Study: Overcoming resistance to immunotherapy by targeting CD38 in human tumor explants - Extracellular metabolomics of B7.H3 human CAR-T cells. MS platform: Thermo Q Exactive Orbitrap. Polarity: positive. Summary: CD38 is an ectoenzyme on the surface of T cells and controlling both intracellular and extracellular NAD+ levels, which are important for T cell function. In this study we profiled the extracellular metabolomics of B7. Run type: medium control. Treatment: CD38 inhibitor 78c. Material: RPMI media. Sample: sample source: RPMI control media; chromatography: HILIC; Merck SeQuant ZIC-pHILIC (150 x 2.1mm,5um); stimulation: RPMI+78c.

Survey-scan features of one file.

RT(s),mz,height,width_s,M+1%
573,199.072,3.9e5,13,-
573,233.125,3.9e5,10,-
573,879.358,3.8e5,18,73
573,264.119,3.8e5,8,-
574,161.129,3.2e6,12,9
574,263.088,2.5e6,12,10
574,868.368,1.4e6,18,95
574,164.067,1.3e6,76,-
574,299.135,7.1e5,22,-
574,245.077,5.7e5,16,-
574,227.103,4.8e5,22,-
574,238.119,3.6e5,32,-
575,168.138,5.9e5,132,-
575,288.119,4.3e5,16,-
575,213.087,4.1e5,26,-
576,364.122,3.5e6,7,-
576,249.096,1.3e6,10,-
576,274.104,1.0e6,20,-
576,181.109,6.3e5,14,-
576,855.749,4.4e5,12,-
576,173.056,3.8e5,13,-
576,307.104,3.8e5,9,-
577,120.045,1.7e6,9,-
577,210.088,1.6e6,14,-
577,206.114,5.9e5,17,-
577,72.081,4.8e5,24,-
577,188.056,4.7e5,14,-
577,339.103,3.9e5,22,-
579,267.098,2.7e6,10,-
579,126.055,2.3e6,53,-
579,191.066,1.8e6,15,10
579,148.097,8.1e5,13,-
579,204.111,5.6e5,12,-
579,317.146,5.2e5,15,-
579,162.068,4.0e5,7,-
579,229.082,3.5e5,14,-
580,302.098,1.3e6,16,-
580,228.111,6.8e5,13,-
580,189.087,4.7e5,21,-
580,162.113,4.2e5,20,-
581,268.093,7.4e5,12,-
581,118.065,6.9e5,69,-
581,219.098,6.5e5,13,-
581,127.039,6.4e5,14,-
581,391.174,5.9e5,10,-
581,115.039,3.5e5,9,-
582,158.081,8.1e5,62,-
582,145.050,5.6e5,25,-
582,97.029,4.9e5,13,-
582,247.165,4.8e5,13,-
582,115.076,4.6e5,47,-
582,213.048,4.4e5,12,-
582,139.050,4.3e5,23,-
582,301.150,4.1e5,21,-
582,248.124,4.1e5,15,-
582,178.123,3.6e5,28,-
583,324.068,9.6e5,17,-
583,150.014,7.9e5,9,-
583,156.084,6.6e5,10,-
583,180.062,5.3e5,10,-
583,117.066,3.7e5,14,-
583,115.095,3.5e5,70,-
584,157.074,9.8e5,16,-
584,233.062,4.9e5,6,-
584,912.932,4.8e5,14,-
585,110.057,2.7e6,10,-
585,175.119,2.0e6,21,-
585,365.106,1.4e6,16,-
585,311.095,7.4e5,14,-
585,184.028,5.3e5,8,-
585,79.043,4.8e5,13,-
585,107.047,4.8e5,10,-
585,156.070,4.7e5,22,-
585,279.159,3.6e5,45,-
587,305.146,3.4e6,14,14
587,235.129,2.9e6,9,12
587,150.076,1.4e6,9,-
587,315.154,9.4e5,12,-
587,175.108,9.1e5,10,-
587,384.115,9.1e5,13,-
587,216.063,7.6e5,8,-
587,178.071,6.9e5,23,-
587,257.077,6.6e5,21,-
587,217.082,5.7e5,20,-
587,205.118,5.7e5,26,-
587,407.189,4.9e5,75,-
587,156.083,4.2e5,17,-
587,142.098,4.0e5,25,-
588,125.071,3.4e6,24,9
588,198.088,2.5e6,6,-
588,133.105,1.1e6,69,-
588,194.085,1.0e6,50,-
588,353.119,7.8e5,14,-
588,194.118,7.2e5,142,-
588,252.108,4.9e5,10,-
588,912.732,4.8e5,13,-
588,275.072,4.6e5,8,-
588,152.082,4.1e5,16,-
588,855.810,3.7e5,12,-
589,136.064,3.6e6,5,-
